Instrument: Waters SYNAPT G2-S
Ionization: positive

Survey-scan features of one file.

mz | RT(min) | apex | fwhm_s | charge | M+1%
371.168 | 4.67 | 2.6e3 | 32 | - | -
211.133 | 4.67 | 2.5e3 | 25 | - | -
330.227 | 4.67 | 2.3e3 | 17 | - | -
195.139 | 4.67 | 2.0e3 | 25 | - | -
741.315 | 4.67 | 1.8e3 | 33 | - | -
286.201 | 4.73 | 5.2e3 | 20 | - | -
231.100 | 4.73 | 1.2e3 | 15 | - | -
301.074 | 4.73 | 6.3e2 | 49 | - | -
211.064 | 4.73 | 3.6e2 | 52 | - | -
363.182 | 4.81 | 2.6e3 | 12 | - | -
291.121 | 4.81 | 2.3e3 | 29 | - | -
456.206 | 4.81 | 1.9e3 | 29 | 2 | 66
528.268 | 4.81 | 1.0e3 | 24 | - | -
556.308 | 4.81 | 9.7e2 | 17 | - | -
175.133 | 4.81 | 4.7e2 | 37 | - | -
329.159 | 4.87 | 6.0e3 | 12 | - | -
413.206 | 4.87 | 3.0e3 | 12 | - | -
523.302 | 4.87 | 1.7e3 | 20 | 2 | 48
241.072 | 4.87 | 1.5e3 | 37 | - | -
445.218 | 4.87 | 1.4e3 | 12 | - | -
542.279 | 4.87 | 1.1e3 | 15 | - | -
174.091 | 4.87 | 8.4e2 | 52 | - | -
263.164 | 4.87 | 5.1e2 | 20 | - | -
427.159 | 4.87 | 5.1e2 | 33 | - | -
545.284 | 4.93 | 6.5e3 | 25 | 2 | 69
534.295 | 4.93 | 3.6e3 | 25 | 2 | 46
457.204 | 4.93 | 3.2e3 | 28 | - | -
542.807 | 4.93 | 3.1e3 | 28 | 2 | 59
223.170 | 4.93 | 1.9e3 | 37 | - | -
229.087 | 4.93 | 1.4e3 | 42 | - | -
468.753 | 4.93 | 9.7e2 | 49 | - | -
553.271 | 4.93 | 9.6e2 | 28 | - | -
531.817 | 4.93 | 9.2e2 | 15 | - | -
199.131 | 4.93 | 5.7e2 | 89 | - | -
121.065 | 5.01 | 4.2e3 | 25 | - | -
163.076 | 5.01 | 2.7e3 | 17 | - | -
195.101 | 5.01 | 1.7e3 | 24 | - | -
309.227 | 5.01 | 1.3e3 | 65 | - | -
271.152 | 5.01 | 1.0e3 | 28 | - | -
362.254 | 5.01 | 8.8e2 | 77 | - | -
451.192 | 5.01 | 6.1e2 | 33 | - | -
639.226 | 5.01 | 5.7e2 | 37 | - | -
454.209 | 5.01 | 5.4e2 | 37 | - | -
238.165 | 5.01 | 5.0e2 | 32 | - | -
239.090 | 5.01 | 4.9e2 | 37 | - | -
137.965 | 5.01 | 3.4e2 | 37 | - | -
471.229 | 5.07 | 5.2e3 | 37 | 2 | 36
623.251 | 5.07 | 3.4e3 | 35 | 1 | 26
397.176 | 5.07 | 2.1e3 | 45 | 2 | 39
460.239 | 5.07 | 2.0e3 | 28 | 2 | 35
618.294 | 5.07 | 1.5e3 | 28 | - | -
479.217 | 5.07 | 9.9e2 | 21 | - | -
449.247 | 5.07 | 9.5e2 | 28 | - | -
540.328 | 5.07 | 5.3e2 | 25 | - | -
214.917 | 5.07 | 4.0e2 | 28 | - | -
308.223 | 5.07 | 4.0e2 | 24 | - | -
329.193 | 5.15 | 5.6e3 | 101 | 1 | 19
771.360 | 5.15 | 5.0e3 | 28 | 1 | 37
311.148 | 5.15 | 4.8e3 | 17 | - | -
165.091 | 5.15 | 3.7e3 | 21 | - | -
193.121 | 5.15 | 3.5e3 | 17 | - | -
391.133 | 5.15 | 3.1e3 | 24 | - | -
537.228 | 5.15 | 2.2e3 | 17 | - | -
766.404 | 5.15 | 2.2e3 | 28 | 1 | 42
140.069 | 5.15 | 1.8e3 | 175 | - | -
458.207 | 5.15 | 9.5e2 | 37 | - | -
120.081 | 5.15 | 7.9e2 | 28 | - | -
787.337 | 5.15 | 7.8e2 | 32 | - | -
552.273 | 5.15 | 7.3e2 | 28 | - | -
468.223 | 5.15 | 7.3e2 | 20 | - | -
265.143 | 5.21 | 5.5e3 | 24 | - | -
209.117 | 5.21 | 5.2e3 | 17 | - | -
203.107 | 5.21 | 4.0e3 | 17 | - | -
247.133 | 5.21 | 3.9e3 | 17 | - | -
203.069 | 5.21 | 2.5e3 | 28 | - | -
326.233 | 5.21 | 2.1e3 | 32 | - | -
384.236 | 5.21 | 1.9e3 | 28 | 1 | 23
263.128 | 5.21 | 1.5e3 | 20 | - | -
347.181 | 5.21 | 1.1e3 | 37 | - | -
243.155 | 5.21 | 9.3e2 | 32 | - | -
117.091 | 5.21 | 5.7e2 | 57 | - | -
637.230 | 5.21 | 5.3e2 | 28 | - | -
261.131 | 5.21 | 4.3e2 | 28 | - | -
328.172 | 5.21 | 3.0e2 | 33 | - | -
345.182 | 5.29 | 4.0e3 | 28 | - | -
385.147 | 5.29 | 2.6e3 | 15 | - | -
305.091 | 5.29 | 1.6e3 | 24 | - | -
411.237 | 5.29 | 6.3e2 | 37 | - | -
219.175 | 5.29 | 4.3e2 | 52 | - | -
113.964 | 5.34 | 3.7e3 | 260 | - | -
125.097 | 5.34 | 2.1e3 | 12 | - | -
125.987 | 5.34 | 2.1e3 | 208 | - | -
195.912 | 5.34 | 1.2e3 | 106 | - | -
467.189 | 5.34 | 8.3e2 | 28 | - | -
245.165 | 5.34 | 7.2e2 | 28 | - | -
136.932 | 5.34 | 6.9e2 | 48 | - | -
117.960 | 5.34 | 4.6e2 | 28 | - | -
785.341 | 5.40 | 2.1e3 | 42 | - | -
137.988 | 5.40 | 2.0e3 | 91 | - | -
780.385 | 5.40 | 6.3e2 | 28 | - | -
